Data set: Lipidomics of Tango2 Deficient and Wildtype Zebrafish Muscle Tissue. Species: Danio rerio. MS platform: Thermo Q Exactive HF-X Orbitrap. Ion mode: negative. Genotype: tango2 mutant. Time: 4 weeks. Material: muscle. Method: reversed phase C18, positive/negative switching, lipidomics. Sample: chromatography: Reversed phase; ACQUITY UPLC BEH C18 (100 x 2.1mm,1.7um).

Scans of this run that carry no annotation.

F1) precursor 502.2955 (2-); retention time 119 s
m/z        Rel. Int.
=====================
53.5889    0.04
60.5674    0.04
67.9214    0.04
69.9323    0.03
78.9583    0.06
110.8966   0.03
137.1417   0.03
160.8416   0.11
162.8386   0.07
218.3048   0.04
219.0062   0.12
219.0330   0.07
277.2180   1.00

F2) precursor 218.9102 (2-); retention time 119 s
m/z        Rel. Int.
=====================
129.8671   0.48
160.8416   0.67
170.9868   0.29
174.9899   0.94
175.0371   0.30
178.9924   0.40
184.8765   0.21
190.9913   0.29
198.9823   0.52
198.9980   0.53
201.8342   0.56
202.8867   0.22
215.7702   1.00
215.7951   0.18

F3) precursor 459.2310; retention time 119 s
m/z        Rel. Int.
=====================
160.8415   0.06
162.8386   0.05
191.1076   0.21
215.9400   0.10
215.9664   0.14
245.0909   1.00
253.0647   0.11
325.1870   0.04
459.2311   0.93

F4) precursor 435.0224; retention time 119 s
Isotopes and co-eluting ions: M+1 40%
m/z        Rel. Int.
=====================
117.9914   0.01
149.9512   0.01
180.9317   0.01
215.1578   0.04
215.1843   0.04
300.1232   0.01
327.0063   0.02
347.0120   0.02
354.9888   0.01
415.0153   0.02
435.0233   1.00

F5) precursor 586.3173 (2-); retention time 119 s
m/z        Rel. Int.
=====================
53.8841    0.07
60.8748    0.08
60.8785    0.21
152.6184   0.07
160.8422   0.20
162.8375   0.09
215.1531   1.00
215.1789   0.17
220.4123   0.08
301.2182   0.33
301.6579   0.12
498.8212   0.08

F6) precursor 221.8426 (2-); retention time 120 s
m/z        Rel. Int.
=====================
162.8386   0.04
176.8366   0.02
184.8767   0.01
186.8732   0.01
202.8871   0.01
203.8316   0.02
203.8764   0.01
204.8829   0.01
218.1773   0.01
219.8459   0.01
221.8425   1.00

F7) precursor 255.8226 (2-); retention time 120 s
m/z        Rel. Int.
=====================
219.8455   1.00

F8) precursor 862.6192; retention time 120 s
m/z        Rel. Int.
=====================
213.0148   0.47
218.1235   1.00
347.0129   0.24
775.0891   0.24

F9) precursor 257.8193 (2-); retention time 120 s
m/z        Rel. Int.
=====================
219.8455   0.48
221.8425   1.00

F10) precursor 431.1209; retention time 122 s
m/z        Rel. Int.
=====================
60.9199    0.06
96.9594    0.08
160.8417   0.11
162.8389   0.10
173.0582   0.54
199.0376   0.75
215.9443   0.07
215.9784   0.24
231.0109   0.07
231.0750   1.00
311.1695   0.18
390.9922   0.09
411.0061   0.16
431.1184   0.19

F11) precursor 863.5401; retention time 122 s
m/z        Rel. Int.
=====================
107.8890   0.43
213.0146   1.00
670.3116   0.47
771.4724   0.41

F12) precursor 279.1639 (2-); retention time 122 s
m/z        Rel. Int.
=====================
60.7725    0.04
96.9592    0.57
215.6744   0.18
218.9865   0.03
238.9931   0.05
259.0000   0.06
279.1638   1.00
301.7051   0.03

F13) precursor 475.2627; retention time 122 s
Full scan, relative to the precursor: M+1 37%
m/z        Rel. Int.
=====================
78.9580    1.00
162.8386   0.14
205.1587   0.24
213.0143   0.15
269.0960   0.57
344.8621   0.08
434.9831   0.10
475.2639   0.85

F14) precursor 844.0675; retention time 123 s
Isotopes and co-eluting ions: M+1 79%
m/z        Rel. Int.
=====================
60.5676    0.45
68.6504    0.22
92.6262    0.21
112.3283   0.21
175.9266   0.23
219.0532   1.00
266.3881   0.23
329.5348   0.21
419.2297   0.22

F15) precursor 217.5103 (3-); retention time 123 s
m/z        Rel. Int.
=====================
125.8722   0.04
127.8695   1.00
128.8770   0.04
145.0265   0.05
159.8596   0.29
172.8667   0.04
172.9926   0.16
181.8970   0.06
219.0424   0.05

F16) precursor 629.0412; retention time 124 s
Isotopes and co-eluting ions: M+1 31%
m/z        Rel. Int.
=====================
53.9186    0.02
60.9098    0.03
145.9730   0.02
215.0850   0.08
215.1115   0.14
244.0966   0.02
311.1698   0.02
458.7947   0.02
609.0325   0.03
629.0394   1.00

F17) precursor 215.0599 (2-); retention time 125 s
m/z        Rel. Int.
=====================
122.8934   0.05
125.8725   1.00
126.8803   0.08
128.9952   0.04
157.8625   0.30
166.9920   0.06
170.8706   0.04
182.8590   0.06
186.8978   0.05
194.9875   0.11
219.1148   0.05

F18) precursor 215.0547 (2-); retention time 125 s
m/z        Rel. Int.
=====================
60.6707    0.03
122.8938   0.07
125.8725   1.00
126.8806   0.07
153.1281   0.03
157.8625   0.28
159.0422   0.03
166.9920   0.08
170.8709   0.05
182.8600   0.04
194.9877   0.12
216.7175   0.11

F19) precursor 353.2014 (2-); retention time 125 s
m/z        Rel. Int.
=====================
60.6716    0.02
79.9563    0.02
96.9592    0.33
102.9478   0.03
122.9750   0.03
125.8722   0.01
146.9383   0.03
216.7136   0.09
311.1722   0.03
311.2582   0.01
332.9965   0.01
335.2607   0.03
353.2025   1.00
372.5356   0.01

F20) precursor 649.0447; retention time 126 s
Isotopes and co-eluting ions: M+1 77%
m/z        Rel. Int.
=====================
155.1273   0.01
213.0150   0.03
215.1902   0.20
367.0138   0.02
387.2192   0.02
435.0233   0.19
521.0188   0.02
580.0506   0.02
629.0381   0.03
649.0460   1.00

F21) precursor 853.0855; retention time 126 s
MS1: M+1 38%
m/z        Rel. Int.
=====================
60.9170    0.27
124.9980   0.19
154.8500   0.18
177.8802   0.19
213.0148   0.20
243.9498   0.18
330.3336   0.18
702.8029   0.21
734.0956   0.22
853.0869   1.00

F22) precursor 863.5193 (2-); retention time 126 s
m/z        Rel. Int.
=====================
215.2432   1.00
215.2696   0.27
301.7016   0.15
367.0197   0.10
435.0193   0.27
514.2471   0.10
580.0508   0.13
640.8425   0.10
649.0471   0.10
650.0536   0.10
657.6778   0.10
682.0360   0.09
972.2041   0.10

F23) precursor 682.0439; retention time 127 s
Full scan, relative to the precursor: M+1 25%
m/z        Rel. Int.
=====================
60.9186    0.09
60.9219    0.03
143.0110   0.13
213.0145   0.31
229.0096   0.03
402.8498   0.03
453.0340   1.00
453.1063   0.05
538.8215   0.03
650.0521   0.09
682.0440   0.65

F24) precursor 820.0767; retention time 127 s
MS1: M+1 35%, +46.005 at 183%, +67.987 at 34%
m/z        Rel. Int.
=====================
216.0545   1.00
370.7720   0.10
583.3970   0.10
585.5492   0.10
820.0825   0.64

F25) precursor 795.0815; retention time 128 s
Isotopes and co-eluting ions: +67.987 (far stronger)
m/z        Rel. Int.
=====================
163.9872   0.14
180.9023   0.13
213.0151   0.23
217.0317   1.00
529.5069   0.15
593.5881   0.13
632.2454   0.13
795.0872   0.36

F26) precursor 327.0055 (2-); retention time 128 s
m/z        Rel. Int.
=====================
183.0118   0.20
184.0159   0.16
185.0058   0.12
197.0278   0.10
198.0325   0.11
199.0393   0.05
200.0315   0.06
217.0093   0.07
217.0356   0.07
265.2540   0.05
286.9915   0.10
307.0018   0.21
309.2438   0.23
327.0056   1.00

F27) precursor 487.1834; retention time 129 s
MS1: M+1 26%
m/z        Rel. Int.
=====================
73.0397    0.62
85.0399    0.08
158.8281   0.05
173.0592   0.08
219.0255   0.15
259.0783   0.03
259.1065   1.00
367.6696   0.04
487.1839   0.58

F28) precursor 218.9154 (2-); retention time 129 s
m/z        Rel. Int.
=====================
127.8694   0.34
128.8699   0.31
129.8669   0.68
132.9898   0.23
160.8419   0.94
170.9872   0.32
174.9895   1.00
175.0366   0.28
178.9923   0.32
190.9932   0.24
198.9818   0.44
198.9999   0.45
201.8350   0.69
202.8867   0.29

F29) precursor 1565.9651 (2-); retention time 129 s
m/z        Rel. Int.
=====================
127.2378   0.23
301.6556   1.00
710.7247   0.89
810.9928   0.26
1058.9078  0.27
1340.4911  0.27
1354.1396  0.26
1599.4125  0.30

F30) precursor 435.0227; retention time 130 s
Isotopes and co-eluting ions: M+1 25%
m/z        Rel. Int.
=====================
162.8395   0.01
223.1611   0.01
227.0473   0.01
312.7086   0.01
327.0066   0.03
347.0121   0.03
367.0172   0.01
415.0231   0.02
435.0233   1.00

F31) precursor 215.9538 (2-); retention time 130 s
m/z        Rel. Int.
=====================
125.8724   1.00
126.8807   0.07
157.8625   0.26
170.8704   0.04

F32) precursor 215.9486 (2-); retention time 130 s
m/z        Rel. Int.
=====================
125.8725   1.00
126.8806   0.08
157.8626   0.29
170.8708   0.04

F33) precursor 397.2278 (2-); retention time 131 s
m/z        Rel. Int.
=====================
60.7056    0.04
79.2176    0.02
79.9567    0.03
96.9592    0.35
122.9748   0.04
127.8694   0.02
130.0255   0.02
209.0824   0.02
216.2435   0.04
216.2690   0.15
223.0612   0.03
329.4185   0.02
376.9838   0.02
397.2269   1.00

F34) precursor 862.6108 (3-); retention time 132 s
m/z        Rel. Int.
=====================
218.1754   1.00
2157.5034  0.26

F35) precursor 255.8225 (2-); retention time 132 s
m/z        Rel. Int.
=====================
219.8455   1.00

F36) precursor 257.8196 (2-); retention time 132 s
m/z        Rel. Int.
=====================
219.8455   0.46
221.8425   1.00

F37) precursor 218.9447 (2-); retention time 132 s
m/z        Rel. Int.
=====================
60.5665    0.23
127.8697   0.38
128.8698   0.24
129.8668   0.78
160.8419   0.99
170.9865   0.38
174.9895   1.00
178.9917   0.45
184.8765   0.30
198.9820   0.40
198.9997   0.41
201.8351   0.68
201.8789   0.31
202.8865   0.34

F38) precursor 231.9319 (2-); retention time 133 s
m/z        Rel. Int.
=====================
99.9250    0.91
100.9328   0.25
115.9200   0.42
116.9280   0.42
127.8695   1.00
129.9356   0.28
142.9433   0.28
143.9518   0.48
159.8597   0.31
175.9418   0.83
181.8974   0.57
186.9346   0.40
187.9420   0.58
204.8842   0.30

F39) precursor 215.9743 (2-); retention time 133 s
m/z        Rel. Int.
=====================
125.8725   1.00
126.8807   0.07
157.8625   0.30
170.8701   0.05

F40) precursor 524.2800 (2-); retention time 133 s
m/z        Rel. Int.
=====================
60.8155    0.20
60.8185    0.07
62.2835    0.07
70.9950    0.08
74.6371    0.07
93.8237    0.08
98.1528    0.08
162.8377   0.09
191.4985   0.07
215.3950   1.00
215.4203   0.16
283.2442   0.15
301.7012   0.12
327.2346   0.22

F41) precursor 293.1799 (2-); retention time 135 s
m/z        Rel. Int.
=====================
96.9592    0.50
293.1799   1.00

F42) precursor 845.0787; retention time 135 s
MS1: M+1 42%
m/z        Rel. Int.
=====================
81.0013    0.10
213.0164   0.09
215.7743   1.00
419.8474   0.10
480.8324   0.10
633.5626   0.10
845.0755   0.20

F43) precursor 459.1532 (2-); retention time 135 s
m/z        Rel. Int.
=====================
160.8414   0.06
162.8389   0.04
191.1066   0.06
215.7539   0.12
215.7911   0.09
245.0909   1.00
459.1511   0.29

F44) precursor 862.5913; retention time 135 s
m/z        Rel. Int.
=====================
213.0150   0.80
219.0387   1.00
219.0629   0.79

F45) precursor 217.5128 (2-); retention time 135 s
m/z        Rel. Int.
=====================
125.8723   0.04
127.8695   1.00
128.8775   0.08
145.0266   0.07
159.8596   0.29
172.8673   0.03
172.9926   0.10
181.8970   0.07
219.0395   0.06

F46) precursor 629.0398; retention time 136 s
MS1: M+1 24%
m/z        Rel. Int.
=====================
70.0216    0.01
119.1095   0.01
129.9654   0.02
219.1213   0.07
297.1599   0.01
398.2629   0.02
609.0370   0.02
629.0396   1.00

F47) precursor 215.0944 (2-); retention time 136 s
m/z        Rel. Int.
=====================
122.8930   0.04
125.8724   1.00
126.8799   0.07
157.8626   0.27
166.9918   0.04
170.8701   0.04
194.9873   0.07
219.1239   0.04

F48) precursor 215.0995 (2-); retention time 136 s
m/z        Rel. Int.
=====================
122.8935   0.04
125.8724   1.00
126.8801   0.07
157.8625   0.29
166.9921   0.03
170.8708   0.04
182.8585   0.03
186.8976   0.04
194.9876   0.07
216.7247   0.07

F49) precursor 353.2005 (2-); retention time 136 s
m/z        Rel. Int.
=====================
60.6711    0.08
96.9591    1.00
102.9474   0.12
122.9750   0.08
146.9380   0.09
174.8790   0.08
216.7089   0.43
232.3198   0.05
266.9878   0.06
292.9846   0.06
309.2448   0.06
312.9906   0.09
332.9934   0.11
335.2608   0.12

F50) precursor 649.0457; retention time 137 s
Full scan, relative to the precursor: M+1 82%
m/z        Rel. Int.
=====================
213.0141   0.03
215.1754   0.06
215.2013   0.14
327.0071   0.02
347.0127   0.03
367.0192   0.02
387.0252   0.03
434.4734   0.01
435.0222   0.19
489.2384   0.02
571.4939   0.01
580.0589   0.02
629.0485   0.01
649.0464   1.00

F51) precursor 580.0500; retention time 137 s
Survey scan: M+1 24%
m/z        Rel. Int.
=====================
60.9195    0.01
60.9226    0.01
69.9510    0.01
72.0226    0.01
82.1028    0.01
211.2470   0.01
367.0355   0.10
471.0313   0.01
491.0475   0.01
559.0350   0.02
560.0513   0.01
580.0500   1.00

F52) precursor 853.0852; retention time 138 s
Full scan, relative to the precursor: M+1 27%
m/z        Rel. Int.
=====================
60.9171    0.31
60.9240    0.22
223.0285   0.17
257.8078   0.17
278.9090   0.18
295.2666   0.16
304.3445   0.14
394.4254   0.15
595.7855   0.15
702.6145   0.17
702.8035   0.26
853.0902   1.00

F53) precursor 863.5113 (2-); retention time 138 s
m/z        Rel. Int.
=====================
142.5246   0.24
207.8280   0.25
213.0127   0.24
216.7717   0.82
216.7986   1.00
268.5880   0.22
435.0177   0.84
580.0464   0.32
600.4639   0.27
649.0414   0.30
650.0468   0.34
682.0504   0.29
1228.6238  0.26

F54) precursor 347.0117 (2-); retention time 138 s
m/z        Rel. Int.
=====================
60.6676    0.04
67.6376    0.03
98.6831    0.03
126.7495   0.02
130.5550   0.03
162.8382   0.03
168.3282   0.03
189.1034   0.04
216.7645   0.12
216.7915   0.11
241.5768   0.03
306.9988   0.10
327.0070   0.30
347.0121   1.00

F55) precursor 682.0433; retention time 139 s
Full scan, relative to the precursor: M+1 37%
m/z        Rel. Int.
=====================
60.9186    0.07
60.9214    0.05
143.0105   0.13
162.8394   0.04
213.0142   0.40
214.1463   0.04
229.0091   0.07
239.0114   0.05
340.8069   0.04
453.0344   1.00
630.3698   0.04
650.0505   0.08
682.0435   0.47

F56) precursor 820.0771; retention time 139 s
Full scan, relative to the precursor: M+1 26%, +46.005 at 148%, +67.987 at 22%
m/z        Rel. Int.
=====================
60.9207    0.39
86.9632    0.17
93.0165    0.17
122.1327   0.19
606.2490   0.20
702.3352   0.39
820.0753   1.00

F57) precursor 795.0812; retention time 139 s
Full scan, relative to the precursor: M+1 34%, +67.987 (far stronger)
m/z        Rel. Int.
=====================
58.0120    0.08
206.2583   0.10
213.0127   0.10
215.9076   1.00
301.7130   0.17
305.1960   0.09
795.0787   0.25

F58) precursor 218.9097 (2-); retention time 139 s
m/z        Rel. Int.
=====================
61.9874    0.22
127.8695   0.33
128.8700   0.23
129.8662   0.52
160.8416   0.64
170.9870   0.37
174.9897   1.00
175.0373   0.27
178.9922   0.37
190.9922   0.25
198.9819   0.37
198.9996   0.40
201.8348   0.76
202.8868   0.36

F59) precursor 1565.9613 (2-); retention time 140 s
m/z        Rel. Int.
=====================
129.2577   0.07
166.0396   0.07
192.7351   0.06
215.2442   1.00
274.9556   0.06
306.7303   0.07
326.8015   0.08
504.2486   0.09
878.4263   0.08

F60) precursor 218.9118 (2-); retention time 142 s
m/z        Rel. Int.
=====================
61.9873    0.26
127.8695   0.25
128.8698   0.29
129.8664   0.75
160.8417   0.88
170.9870   0.47
174.9895   1.00
175.0371   0.43
178.9922   0.46
184.8763   0.28
198.9816   0.36
198.9996   0.41
201.8346   0.80
202.8873   0.40

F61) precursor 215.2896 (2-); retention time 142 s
m/z        Rel. Int.
=====================
122.8939   0.04
125.8725   1.00
126.8803   0.07
157.8625   0.29
170.8707   0.04
194.9875   0.06

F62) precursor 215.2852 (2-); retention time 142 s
m/z        Rel. Int.
=====================
122.8934   0.03
125.8724   1.00
126.8804   0.07
157.8625   0.28
170.8703   0.04
194.9875   0.05

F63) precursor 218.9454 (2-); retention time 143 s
m/z        Rel. Int.
=====================
127.8697   0.25
128.8699   0.31
129.8665   0.72
160.8419   0.95
170.9869   0.25
174.9894   1.00
175.0368   0.26
178.9923   0.33
184.8764   0.28
198.9818   0.36
198.9998   0.39
201.8344   0.63
201.8792   0.29
202.8862   0.27

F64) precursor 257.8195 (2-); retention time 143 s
m/z        Rel. Int.
=====================
219.8454   0.45
221.8425   1.00

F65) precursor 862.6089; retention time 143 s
m/z        Rel. Int.
=====================
213.0140   0.46
218.1526   0.57
218.1786   1.00
301.6976   0.30
516.4594   0.25

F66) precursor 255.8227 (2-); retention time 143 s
m/z        Rel. Int.
=====================
219.8455   1.00

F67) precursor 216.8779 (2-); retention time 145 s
m/z        Rel. Int.
=====================
60.8192    0.07
61.9872    0.11
68.9946    0.09
125.8724   0.14
126.8729   0.15
127.8696   1.00
128.8774   0.07
133.0455   0.07
145.0264   0.36
156.8942   0.07
159.8595   0.30
172.9926   0.52
176.9967   0.09
197.0031   0.10

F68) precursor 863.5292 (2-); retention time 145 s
m/z        Rel. Int.
=====================
194.8775   0.18
215.9728   1.00
215.9998   0.81
222.7307   0.21
367.0179   0.27
435.0164   0.76
450.1111   0.18
649.0386   0.23
650.0369   0.19
704.2517   0.18
1104.3463  0.21
1135.3461  0.21

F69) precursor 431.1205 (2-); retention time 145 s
m/z        Rel. Int.
=====================
60.7404    0.09
143.0501   0.05
162.8398   0.05
171.0561   0.05
173.0580   0.56
199.0376   0.77
215.9435   0.32
215.9703   0.12
231.0095   0.07
231.0752   1.00
231.1007   0.05
390.9907   0.09
411.0051   0.16
431.1155   0.18

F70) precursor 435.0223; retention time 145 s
m/z        Rel. Int.
=====================
215.9434   0.05
279.1428   0.01
306.9995   0.01
325.1837   0.01
327.0063   0.03
347.0107   0.02
367.0203   0.01
374.9924   0.01
415.0216   0.03
435.0232   1.00

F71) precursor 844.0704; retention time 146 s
m/z        Rel. Int.
=====================
91.0182    0.10
101.8714   0.09
215.7836   1.00
282.2800   0.10
282.3138   0.11
301.7050   0.18
844.0776   0.12

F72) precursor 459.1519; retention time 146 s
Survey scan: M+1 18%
m/z        Rel. Int.
=====================
160.8413   0.05
162.8390   0.03
245.0909   1.00
325.1848   0.03
459.1526   0.29

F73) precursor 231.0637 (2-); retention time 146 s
m/z        Rel. Int.
=====================
99.9248    0.12
127.8695   0.21
140.9601   0.19
156.9548   0.21
159.0424   0.43
167.0674   0.26
175.9414   0.16
181.8974   0.12
184.9501   0.87
187.0732   0.10
190.9919   0.13
210.9813   0.09
211.0006   0.18
231.0640   1.00

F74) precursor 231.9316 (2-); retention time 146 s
m/z        Rel. Int.
=====================
99.9249    0.83
100.9328   0.29
115.9199   0.46
116.9277   0.38
127.8695   1.00
134.0464   0.27
142.9439   0.23
143.9510   0.43
159.8600   0.23
175.9413   0.89
181.8974   0.52
186.9347   0.40
187.9417   0.50
204.8847   0.24

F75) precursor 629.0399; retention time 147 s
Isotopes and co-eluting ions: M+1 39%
m/z        Rel. Int.
=====================
151.9111   0.02
207.7778   0.02
314.6935   0.02
372.3043   0.02
481.0022   0.02
589.6151   0.02
608.2822   0.02
629.0395   1.00

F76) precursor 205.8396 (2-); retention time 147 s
m/z        Rel. Int.
=====================
125.8725   1.00
157.8626   0.24
160.8416   0.27
161.8495   0.28
162.9823   0.03
205.8396   0.04

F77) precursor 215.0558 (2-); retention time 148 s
m/z        Rel. Int.
=====================
122.8934   0.04
125.8725   1.00
126.8803   0.07
157.8626   0.27
166.9924   0.05
170.8704   0.04
182.8600   0.04
186.8974   0.04
194.9873   0.08

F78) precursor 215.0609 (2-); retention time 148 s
m/z        Rel. Int.
=====================
122.8936   0.05
125.8725   1.00
126.8803   0.07
157.8627   0.27
159.0423   0.04
166.9928   0.06
170.8705   0.03
182.8593   0.04
186.8974   0.03
194.9873   0.08
219.1168   0.05

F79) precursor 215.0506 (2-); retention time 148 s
m/z        Rel. Int.
=====================
122.8936   0.05
125.8725   1.00
126.8806   0.06
157.8626   0.29
166.9929   0.05
170.8705   0.04
182.8592   0.03
186.8979   0.04
194.9872   0.09
219.1048   0.05

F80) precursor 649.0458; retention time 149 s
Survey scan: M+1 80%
m/z        Rel. Int.
=====================
52.0742    0.01
213.0141   0.04
215.1901   0.20
219.7802   0.01
347.0132   0.03
367.0187   0.03
421.1638   0.01
435.0229   0.19
580.0505   0.02
629.0427   0.04
649.0461   1.00

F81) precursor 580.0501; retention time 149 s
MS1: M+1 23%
m/z        Rel. Int.
=====================
60.9193    0.02
60.9222    0.01
347.0266   0.01
367.0351   0.08
471.0256   0.01
491.0458   0.01
559.0370   0.02
560.0445   0.01
580.0500   1.00

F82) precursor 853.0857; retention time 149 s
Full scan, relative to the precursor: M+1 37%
m/z        Rel. Int.
=====================
60.9164    0.27
60.9194    0.19
213.0151   0.21
275.2924   0.17
357.3636   0.15
470.4508   0.15
541.8557   0.17
702.7022   0.22
853.0914   1.00

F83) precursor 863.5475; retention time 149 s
m/z        Rel. Int.
=====================
128.0117   0.52
138.0042   0.53
195.0363   0.56
213.0146   1.00
435.0273   0.53
698.7709   0.61
732.5708   0.55

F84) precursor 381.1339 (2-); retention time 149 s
m/z        Rel. Int.
=====================
60.6942    0.05
89.2374    0.03
96.9592    0.14
123.2968   0.03
154.0534   0.09
208.0743   0.10
216.3998   0.17
216.4266   0.13
240.0659   0.12
320.9980   0.04
339.2025   0.03
340.9867   0.12
360.9886   0.06
381.1355   1.00

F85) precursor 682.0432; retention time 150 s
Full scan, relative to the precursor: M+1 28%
m/z        Rel. Int.
=====================
59.9713    0.05
60.9181    0.08
60.9213    0.06
92.9944    0.06
125.9693   0.04
130.0504   0.04
143.0105   0.25
213.0137   0.42
229.0098   0.05
453.0333   1.00
650.0519   0.10
682.0428   0.58

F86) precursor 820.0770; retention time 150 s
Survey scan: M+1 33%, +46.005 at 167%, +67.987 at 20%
m/z        Rel. Int.
=====================
57.9086    0.11
60.9169    0.16
60.9207    0.15
61.9870    0.11
170.0212   0.12
283.1068   0.11
701.6671   0.17
820.0786   1.00

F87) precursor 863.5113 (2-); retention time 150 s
m/z        Rel. Int.
=====================
213.2888   0.23
219.3457   1.00
267.5466   0.23
367.0156   0.24
435.0184   0.79
650.0530   0.30

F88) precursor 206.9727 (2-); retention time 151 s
m/z        Rel. Int.
=====================
75.0022    0.06
118.9922   0.49
125.8725   0.26
127.8695   0.50
157.8624   0.07
159.8594   0.12
162.8385   0.20
162.9824   1.00
163.8465   0.22
206.9717   0.28
218.0980   0.03

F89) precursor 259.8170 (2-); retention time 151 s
m/z        Rel. Int.
=====================
218.0689   0.04
221.8425   1.00
223.8395   0.61
259.8170   0.03

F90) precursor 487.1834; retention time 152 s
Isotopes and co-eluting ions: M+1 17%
m/z        Rel. Int.
=====================
73.0397    0.74
75.9353    0.04
77.0148    0.04
85.0396    0.08
116.9657   0.04
160.8411   0.05
173.0580   0.07
215.2369   0.51
259.1071   1.00
325.1878   0.05
487.1843   0.63

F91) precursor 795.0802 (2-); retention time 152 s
m/z        Rel. Int.
=====================
60.6384    0.25
97.4340    0.11
104.0023   0.14
169.4800   0.14
217.2517   1.00
320.1928   0.13
393.0552   0.14
710.8324   0.17
795.0771   0.46
